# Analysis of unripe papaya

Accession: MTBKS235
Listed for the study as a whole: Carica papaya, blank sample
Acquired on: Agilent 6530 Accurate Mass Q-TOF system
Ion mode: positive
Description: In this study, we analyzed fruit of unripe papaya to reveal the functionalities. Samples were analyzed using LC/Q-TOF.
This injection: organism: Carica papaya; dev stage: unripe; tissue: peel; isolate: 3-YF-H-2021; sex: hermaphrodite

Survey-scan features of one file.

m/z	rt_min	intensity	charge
96.961	20.87	1.4e3	-
107.071	20.89	1.2e3	-
184.118	20.90	1.2e3	-
223.064	20.92	1.2e3	-
103.955	20.94	1.3e3	-
184.114	20.94	1.8e3	-
182.976	20.98	1.5e3	-
96.961	20.98	1.3e3	-
495.377	21.06	1.4e3	-
182.978	21.07	1.6e3	-
182.981	21.09	1.5e3	-
128.951	21.11	1.4e3	-
342.263	21.15	2.5e3	-
182.979	21.15	1.7e3	-
184.114	21.20	1.5e3	-
171.148	21.23	1.8e3	-
103.956	21.23	1.1e3	-
182.980	21.28	1.7e3	-
223.064	21.29	1.4e3	-
217.106	21.30	1.2e3	-
77.502	21.31	1.2e3	-
238.180	21.35	1.8e3	-
140.955	21.36	2.0e3	-
158.001	21.38	1.9e3	-
924.013	21.38	2.5e3	-
175.975	21.39	1.3e3	-
182.978	21.43	1.5e3	-
111.984	21.45	1.3e3	-
223.062	21.45	1.1e3	-
140.953	21.47	2.5e3	-
128.952	21.48	1.5e3	-
182.980	21.49	1.4e3	-
109.944	21.53	1.3e3	-
223.063	21.56	1.2e3	-
121.138	21.59	2.1e3	-
182.978	21.63	1.3e3	-
238.182	21.66	1.5e3	-
158.001	21.67	1.8e3	-
96.961	21.67	1.3e3	-
223.065	21.68	1.3e3	-
77.501	21.70	1.2e3	-
113.963	21.73	1.6e3	-
182.981	21.78	1.6e3	-
157.999	21.78	1.2e3	-
96.961	21.80	1.2e3	-
131.930	21.81	1.6e3	-
223.062	21.82	1.2e3	-
924.015	21.82	2.6e3	-
87.926	21.84	1.6e3	-
128.951	21.87	1.2e3	-
694.141	21.93	1.1e3	-
122.053	21.95	3.0e3	-
223.066	21.96	1.3e3	-
175.976	22.00	1.2e3	-
238.179	22.01	1.2e3	-
182.981	22.03	1.5e3	-
158.001	22.03	1.4e3	-
238.180	22.05	1.4e3	-
223.063	22.10	1.6e3	-
265.200	22.14	1.5e3	-
924.014	22.15	2.6e3	-
238.180	22.16	1.4e3	-
182.976	22.16	1.3e3	-
140.955	22.16	1.9e3	-
128.952	22.18	1.2e3	-
111.984	22.20	1.3e3	-
109.944	22.20	1.2e3	-
182.981	22.21	1.4e3	-
238.178	22.21	1.2e3	-
140.953	22.24	2.1e3	-
189.204	22.28	1.3e3	-
128.952	22.30	1.3e3	-
182.976	22.33	1.2e3	-
217.107	22.33	1.1e3	-
111.045	22.35	2.9e3	-
115.076	22.35	1.8e3	-
101.070	22.36	1.3e3	-
111.983	22.37	1.3e3	-
140.953	22.38	2.2e3	-
109.944	22.40	1.2e3	-
101.070	22.43	1.3e3	-
277.199	22.43	1.2e3	-
124.963	22.45	1.2e3	-
182.980	22.49	1.9e3	-
223.064	22.50	1.5e3	-
128.952	22.53	1.3e3	-
123.045	22.53	1.1e3	-
123.044	22.55	1.7e3	-
158.001	22.56	1.3e3	-
109.944	22.58	1.3e3	-
238.182	22.59	1.1e3	-
223.063	22.60	1.5e3	-
924.014	22.65	2.6e3	-
121.139	22.65	1.9e3	-
128.952	22.66	1.2e3	-
175.976	22.71	1.2e3	-
182.980	22.72	1.3e3	-
238.179	22.72	1.3e3	-
87.927	22.72	1.2e3	-
217.108	22.75	1.2e3	-
59.051	22.76	1.2e3	-
87.924	22.77	1.3e3	-
223.064	22.78	1.7e3	-
111.985	22.80	1.3e3	-
182.980	22.85	1.6e3	-
111.984	22.85	1.2e3	-
238.179	22.87	1.2e3	-
163.074	22.89	1.3e3	-
59.055	22.89	1.2e3	-
223.066	22.90	1.4e3	-
182.976	22.93	1.3e3	-
109.944	22.93	1.2e3	-
182.980	22.97	1.5e3	-
182.976	22.99	1.6e3	-
223.063	23.00	1.6e3	-
924.014	23.09	2.4e3	-
88.932	23.09	1.2e3	-
238.183	23.09	1.2e3	-
238.178	23.10	1.4e3	-
111.984	23.10	1.4e3	-
493.333	23.12	1.3e3	-
182.973	23.12	1.2e3	-
113.962	23.13	1.2e3	-
182.977	23.14	1.6e3	-
140.954	23.14	1.9e3	-
140.954	23.22	1.7e3	-
59.051	23.22	1.2e3	-
101.071	23.23	1.5e3	-
182.981	23.25	1.4e3	-
163.074	23.28	1.4e3	-
182.977	23.28	1.3e3	-
59.055	23.32	1.2e3	-
158.001	23.33	1.2e3	-
111.984	23.33	1.4e3	-
223.067	23.37	1.9e3	-
124.963	23.38	1.2e3	-
239.125	23.40	1.1e3	-
182.977	23.41	1.3e3	-
113.963	23.41	2.0e3	-
214.181	23.41	1.3e3	-
111.983	23.41	1.3e3	-
217.107	23.41	1.5e3	-
121.138	23.43	1.9e3	-
140.955	23.46	1.7e3	-
182.978	23.48	1.6e3	-
101.070	23.51	1.5e3	-
140.954	23.53	1.8e3	-
217.106	23.53	1.3e3	-
214.179	23.55	1.4e3	-
140.957	23.57	1.7e3	-
101.070	23.59	1.5e3	-
239.125	23.59	1.2e3	-
182.976	23.59	1.5e3	-
59.051	23.65	2.4e3	-
115.111	23.66	2.2e3	-
490.334	23.66	1.4e3	-
87.925	23.67	1.4e3	-
140.954	23.68	1.7e3	-
182.981	23.68	1.7e3	-
128.952	23.68	1.3e3	-
59.054	23.75	1.5e3	-
239.128	23.76	2.5e3	-
124.963	23.76	1.2e3	-
163.131	23.77	2.1e3	-
217.108	23.77	1.4e3	-
223.063	23.79	2.0e3	-
279.217	23.82	1.2e3	-
128.952	23.82	1.2e3	-
182.975	23.84	1.2e3	-
101.071	23.85	1.5e3	-
221.139	23.87	1.8e3	-
115.076	23.90	2.6e3	-
182.979	23.90	1.5e3	-
299.183	23.90	1.3e3	-
109.944	23.95	1.3e3	-
111.984	23.96	1.2e3	-
101.071	23.97	1.5e3	-
163.039	23.98	1.9e3	-
924.013	24.02	2.3e3	-
163.131	24.04	2.0e3	-
101.071	24.09	1.6e3	-
182.979	24.10	1.5e3	-
277.083	24.11	1.4e3	-
694.141	24.11	1.1e3	-
313.162	24.13	2.0e3	-
223.064	24.13	1.7e3	-
140.955	24.13	1.6e3	-
77.039	24.14	2.2e3	-
291.179	24.14	2.1e3	-
924.014	24.17	2.2e3	-
694.142	24.21	1.2e3	-
284.188	24.23	1.4e3	-
182.978	24.24	1.5e3	-
284.182	24.24	1.3e3	-
217.107	24.25	1.8e3	-
277.083	24.25	1.3e3	-
223.062	24.25	1.7e3	-
140.956	24.26	1.5e3	-
140.957	24.29	1.3e3	-
140.955	24.31	1.6e3	-
128.951	24.33	1.2e3	-
223.065	24.34	1.4e3	-
223.063	24.38	1.7e3	-
124.963	24.40	1.2e3	-
182.977	24.41	1.5e3	-
123.045	24.46	2.2e3	-
241.134	24.46	1.9e3	-
329.024	24.47	1.4e3	-
694.138	24.47	1.2e3	-
256.154	24.48	1.3e3	-
270.166	24.48	1.2e3	-
263.116	24.49	1.2e3	-
223.063	24.49	1.8e3	-
270.172	24.51	1.5e3	-
182.977	24.52	1.4e3	-
287.222	24.56	1.2e3	-
252.161	24.59	1.5e3	-
199.179	24.61	1.7e3	-
163.129	24.62	2.7e3	-
227.127	24.62	2.0e3	-
77.501	24.63	1.2e3	-
182.978	24.66	1.2e3	-
182.980	24.69	2.0e3	-
223.065	24.70	1.7e3	-
408.308	24.72	1.2e3	-
223.063	24.73	2.1e3	-
131.930	24.75	1.4e3	-
121.139	24.79	2.2e3	-
182.979	24.82	1.7e3	-
924.015	24.82	2.3e3	-
101.072	24.82	1.8e3	-
140.954	24.87	1.6e3	-
59.053	24.88	1.8e3	-
193.157	24.89	1.4e3	-
109.944	24.90	1.2e3	-
101.071	24.91	2.0e3	-
140.955	24.92	1.4e3	-
193.158	24.93	1.2e3	-
182.980	24.94	1.4e3	-
113.963	24.94	1.3e3	-
211.168	24.95	1.2e3	-
223.063	24.97	2.3e3	-
117.091	24.97	1.1e3	-
182.982	24.99	1.5e3	-
59.054	25.00	1.5e3	-
140.956	25.00	1.2e3	-
193.154	25.01	1.3e3	-
140.954	25.02	1.4e3	-
193.149	25.05	1.4e3	-
182.977	25.11	1.5e3	-
163.130	25.12	2.2e3	-
237.112	25.14	1.5e3	-
230.247	25.15	1.4e3	-
237.113	25.20	2.6e3	-
101.072	25.20	2.0e3	-
105.034	25.20	1.3e3	-
181.974	25.21	1.5e3	-
214.000	25.21	1.2e3	-
237.111	25.22	1.5e3	-
290.267	25.27	1.2e3	-
87.925	25.27	1.2e3	-
140.954	25.28	1.4e3	-
59.056	25.29	1.3e3	-
181.122	25.32	1.6e3	-
111.984	25.34	1.2e3	-
223.064	25.41	2.4e3	-
59.053	25.43	1.3e3	-
182.979	25.45	1.3e3	-
254.139	25.51	2.0e3	-
182.976	25.51	1.5e3	-
223.063	25.51	1.6e3	-
159.156	25.51	2.2e3	-
87.925	25.53	1.1e3	-
259.095	25.54	2.3e3	-
182.981	25.58	1.6e3	-
163.131	25.61	1.9e3	-
140.954	25.61	1.4e3	-
249.204	25.62	1.7e3	-
924.017	25.68	2.8e3	-
163.131	25.68	1.7e3	-
109.944	25.70	1.1e3	-
694.141	25.71	1.3e3	-
182.978	25.73	1.5e3	-
121.170	25.73	1.3e3	-
274.273	25.82	1.1e3	-
87.925	25.82	1.1e3	-
182.975	25.83	1.4e3	-
288.289	25.85	2.3e3	-
267.192	25.87	1.2e3	-
121.139	25.88	2.5e3	-
140.955	25.88	1.3e3	-
267.197	25.89	1.2e3	-
217.107	25.91	2.8e3	-
130.158	25.91	1.2e3	-
924.015	25.95	2.2e3	-
101.072	25.96	2.6e3	-
140.955	25.97	1.2e3	-
694.141	25.98	1.1e3	-
228.195	26.02	2.0e3	-
109.944	26.03	1.3e3	-
59.055	26.04	1.4e3	-
182.979	26.04	1.3e3	-
163.130	26.05	2.0e3	-
182.976	26.11	1.4e3	-
924.013	26.12	2.0e3	-
140.954	26.16	1.2e3	-
59.057	26.16	1.7e3	-
182.974	26.17	1.2e3	-
114.091	26.20	1.3e3	-
59.055	26.24	1.2e3	-
131.929	26.24	1.4e3	-
425.134	26.25	1.7e3	-
425.139	26.25	1.7e3	-
267.126	26.25	1.3e3	-
418.221	26.26	2.1e3	-
105.069	26.26	1.7e3	-
130.159	26.27	1.3e3	-
409.162	26.27	2.4e3	-
433.239	26.27	1.1e3	-
214.251	26.31	1.6e3	-
59.056	26.32	1.2e3	-
140.958	26.33	1.3e3	-
182.975	26.34	1.4e3	-
98.962	26.35	1.2e3	-
140.955	26.37	1.2e3	-
131.931	26.38	1.1e3	-
103.955	26.39	1.3e3	-
121.169	26.40	1.2e3	-
172.168	26.43	1.7e3	-
182.975	26.45	1.4e3	-
924.019	26.49	1.8e3	-
140.957	26.50	1.2e3	-
182.978	26.51	1.3e3	-
113.963	26.54	1.2e3	-
140.954	26.56	1.2e3	-
694.140	26.58	1.2e3	-
59.058	26.58	1.3e3	-
163.131	26.61	1.7e3	-
59.054	26.62	1.2e3	-
274.274	26.63	1.2e3	-
408.306	26.63	1.2e3	-
371.327	26.64	1.2e3	-
182.976	26.65	1.2e3	-
59.057	26.67	1.2e3	-
140.955	26.68	1.1e3	-
217.108	26.69	2.2e3	-
302.270	26.70	1.2e3	-
387.180	26.70	1.2e3	-
228.195	26.70	1.7e3	-
694.141	26.71	1.3e3	-
182.974	26.72	1.2e3	-
924.014	26.77	2.0e3	-
182.977	26.77	1.4e3	-
163.131	26.81	1.9e3	-
114.091	26.81	1.5e3	-
265.104	26.83	2.3e3	-
140.957	26.83	1.2e3	-
182.974	26.85	1.2e3	-
330.262	26.87	2.5e3	-
182.976	26.93	1.2e3	-
114.092	26.94	1.4e3	-
228.195	26.95	1.6e3	-
140.958	26.95	1.2e3	-
230.247	26.98	2.0e3	-
182.977	26.99	1.3e3	-
158.080	27.00	1.2e3	-
140.956	27.01	1.3e3	-
163.131	27.02	1.9e3	-
103.956	27.06	1.2e3	-
182.977	27.07	1.4e3	-
59.058	27.11	1.6e3	-
223.096	27.12	2.2e3	-
158.968	27.13	2.8e3	-
130.158	27.15	1.2e3	-
131.929	27.17	1.4e3	-
158.081	27.20	1.3e3	-
924.014	27.22	2.0e3	-
158.968	27.23	2.7e3	-
694.140	27.25	1.3e3	-
228.195	27.27	1.5e3	-
158.151	27.29	1.2e3	-
182.978	27.30	1.3e3	-
302.300	27.30	1.3e3	-
59.054	27.31	1.3e3	-
182.972	27.32	1.5e3	-
331.003	27.33	2.2e3	-
250.998	27.34	1.4e3	-
182.980	27.34	1.3e3	-
748.033	27.36	1.2e3	-
98.982	27.38	1.5e3	-
59.057	27.38	1.4e3	-
130.159	27.38	1.2e3	-
924.014	27.39	2.1e3	-
182.977	27.41	1.5e3	-
694.141	27.44	1.3e3	-
103.956	27.46	1.1e3	-
217.142	27.47	1.2e3	-
59.059	27.49	1.4e3	-
230.248	27.50	1.7e3	-
158.154	27.51	1.2e3	-
